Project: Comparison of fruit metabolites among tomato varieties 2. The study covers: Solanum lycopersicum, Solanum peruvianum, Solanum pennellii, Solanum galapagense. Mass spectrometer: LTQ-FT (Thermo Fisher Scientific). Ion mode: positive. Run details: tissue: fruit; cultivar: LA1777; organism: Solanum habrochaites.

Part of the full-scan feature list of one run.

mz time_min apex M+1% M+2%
1495.796 7.95 8.9e3 - -
791.083 7.95 8.5e3 - -
215.016 7.95 7.6e3 - -
1249.180 7.95 6.3e3 - -
404.034 7.98 3.2e4 - -
236.184 7.98 2.0e4 - -
604.047 7.98 1.1e4 - -
385.061 8.01 5.1e4 - -
238.092 8.01 1.3e4 - -
770.118 8.01 8.2e3 - -
692.577 8.01 8.1e3 - -
250.209 8.01 7.9e3 - -
594.114 8.01 6.3e3 - -
596.061 8.03 3.2e4 36 -
437.972 8.03 1.6e4 - -
407.043 8.03 1.3e4 - -
1154.168 8.03 8.2e3 - -
210.058 8.03 5.9e3 - -
377.046 8.03 5.5e3 - -
438.980 8.06 2.6e4 - -
631.007 8.06 1.9e4 - -
163.060 8.06 1.0e4 - -
309.998 8.09 9.7e3 - -
386.064 8.09 8.0e3 - -
168.065 8.12 1.8e4 - -
195.088 8.12 1.5e4 - -
1002.440 8.12 1.0e4 - -
249.207 8.15 4.1e4 - -
500.550 8.15 9.2e3 - -
1101.661 8.15 8.7e3 - -
404.035 8.18 2.4e4 - -
159.112 8.18 1.3e4 - -
1098.452 8.18 9.2e3 - -
906.407 8.21 5.2e3 - -
204.087 8.24 2.4e4 - -
235.169 8.24 4.9e3 - -
207.159 8.26 1.3e4 - -
308.021 8.26 1.1e4 - -
324.238 8.26 6.1e3 - -
381.035 8.29 1.6e4 - -
366.285 8.29 1.0e4 - -
230.992 8.29 8.2e3 - -
234.061 8.32 7.1e4 - -
210.061 8.32 5.4e4 - -
310.113 8.32 4.1e4 - -
198.185 8.32 1.6e4 - -
159.113 8.32 1.5e4 - -
340.158 8.32 1.2e4 - -
222.097 8.32 1.1e4 - -
573.106 8.32 7.7e3 - -
1003.442 8.32 7.5e3 - -
423.012 8.32 6.9e3 - -
625.275 8.32 6.8e3 - -
379.039 8.43 3.7e4 - -
531.182 8.43 3.6e4 28 -
378.026 8.43 1.5e4 - -
159.113 8.43 1.3e4 - -
366.285 8.43 1.2e4 - -
1495.795 8.43 6.9e3 - -
168.066 8.46 1.8e4 - -
340.158 8.46 1.6e4 - -
360.150 8.46 1.6e4 - -
906.908 8.46 6.1e3 - -
210.061 8.49 4.3e4 - -
204.087 8.49 2.4e4 - -
207.159 8.49 1.3e4 - -
340.124 8.49 8.4e3 - -
249.206 8.54 4.4e4 - -
380.042 8.57 5.2e3 - -
810.900 8.62 2.0e4 - -
376.029 8.62 1.5e4 - -
381.079 8.62 8.9e3 - -
143.118 8.62 8.6e3 - -
589.083 8.62 6.0e3 - -
204.087 8.65 2.1e4 - -
266.232 8.65 1.7e4 - -
423.012 8.65 7.7e3 - -
551.852 8.65 5.5e3 - -
142.097 8.65 4.9e3 - -
531.174 8.68 9.3e3 - -
407.043 8.68 8.1e3 - -
377.041 8.71 4.7e4 - -
249.206 8.71 4.3e4 - -
207.159 8.71 1.4e4 - -
380.036 8.71 8.9e3 - -
552.177 8.71 8.4e3 - -
906.406 8.71 5.6e3 - -
210.061 8.74 3.8e4 - -
236.184 8.74 2.8e4 - -
193.034 8.74 1.7e4 - -
404.035 8.74 1.2e4 - -
619.044 8.74 6.4e3 - -
379.038 8.77 4.2e4 - -
540.946 8.77 1.8e4 - -
604.621 8.77 6.6e3 - -
906.905 8.79 5.4e3 - -
609.239 8.79 5.3e3 - -
339.156 8.82 7.6e4 - -
423.017 8.85 3.0e4 - -
324.207 8.88 1.1e4 - -
163.060 8.88 9.4e3 - -
222.097 8.88 7.3e3 - -
604.955 8.88 6.3e3 - -
230.990 8.91 5.0e4 - -
210.061 8.91 3.5e4 - -
207.159 8.91 1.2e4 - -
599.058 8.91 5.4e3 - -
609.298 8.94 1.1e4 - -
281.008 8.94 7.8e3 - -
204.087 8.97 2.0e4 - -
195.088 8.97 1.5e4 - -
607.264 8.97 5.9e3 - -
402.088 9.02 1.6e4 - -
324.207 9.02 1.2e4 - -
1002.441 9.02 7.8e3 115 -
235.060 9.02 5.4e3 - -
409.019 9.06 3.6e4 - -
385.061 9.06 1.6e4 - -
907.931 9.06 5.8e3 - -
210.061 9.08 3.1e4 - -
376.042 9.08 2.3e4 - -
907.431 9.08 1.2e4 - -
163.060 9.08 9.8e3 - -
234.062 9.08 5.2e3 - -
311.995 9.08 4.9e3 - -
610.302 9.08 4.8e3 - -
236.184 9.11 2.7e4 - -
309.998 9.11 1.0e4 - -
256.043 9.11 4.9e3 - -
609.270 9.20 6.0e4 37 -
249.206 9.20 3.8e4 - -
541.281 9.20 9.8e3 - -
230.990 9.23 3.7e4 - -
381.035 9.23 1.5e4 - -
1119.725 9.26 8.6e3 - -
224.186 9.26 7.7e3 - -
812.418 9.32 8.1e3 - -
207.159 9.35 1.2e4 - -
402.088 9.37 7.0e3 - -
810.447 9.37 5.3e3 - -
609.290 9.40 2.7e4 - -
268.104 9.40 8.6e3 - -
381.079 9.40 6.3e3 - -
540.946 9.43 2.0e4 - -
810.934 9.43 6.6e3 - -
607.264 9.46 5.4e3 - -
377.042 9.48 3.5e4 - -
294.264 9.48 2.7e4 - -
810.374 9.51 8.5e3 - -
236.184 9.54 2.2e4 - -
378.039 9.57 1.7e4 - -
266.232 9.60 1.8e4 - -
381.035 9.60 1.3e4 - -
541.281 9.60 8.0e3 - -
281.008 9.60 7.5e3 - -
163.060 9.65 9.3e3 - -
376.044 9.68 1.7e4 - -
252.217 9.68 1.1e4 - -
143.118 9.68 8.3e3 - -
230.990 9.71 1.4e4 - -
299.134 9.71 9.3e3 - -
810.933 9.74 6.8e3 72 -
645.186 9.74 5.6e3 - -
378.039 9.77 1.8e4 - -
168.065 9.77 1.3e4 - -
469.353 9.77 8.9e3 - -
204.087 9.80 2.5e4 - -
818.411 9.80 1.3e4 - -
163.060 9.83 1.2e4 - -
810.372 9.83 1.0e4 82 -
1140.651 9.83 5.8e3 - -
811.918 9.86 2.2e4 - -
469.353 9.86 1.1e4 - -
753.066 9.86 5.7e3 - -
607.264 9.86 5.1e3 - -
551.853 9.86 4.8e3 - -
810.397 9.89 2.9e4 - -
238.092 9.89 1.3e4 - -
818.913 9.89 1.0e4 - -
541.281 9.89 7.1e3 - -
325.113 9.92 1.7e4 - -
1118.721 9.92 1.1e4 - -
294.264 9.95 2.2e4 - -
810.432 9.95 1.1e4 - -
250.209 9.98 7.5e3 - -
263.087 10.00 6.3e4 - -
222.097 10.00 1.5e4 - -
378.026 10.00 8.5e3 - -
378.047 10.00 6.3e3 - -
172.170 10.00 5.7e3 - -
234.060 10.03 5.6e4 - -
210.060 10.03 3.9e4 - -
230.990 10.03 3.4e4 - -
193.034 10.03 2.7e4 - -
906.427 10.03 2.0e4 98 -
198.185 10.06 1.6e4 - -
540.946 10.06 1.5e4 - -
195.088 10.06 1.5e4 - -
380.027 10.06 8.8e3 - -
210.061 10.09 8.5e4 - -
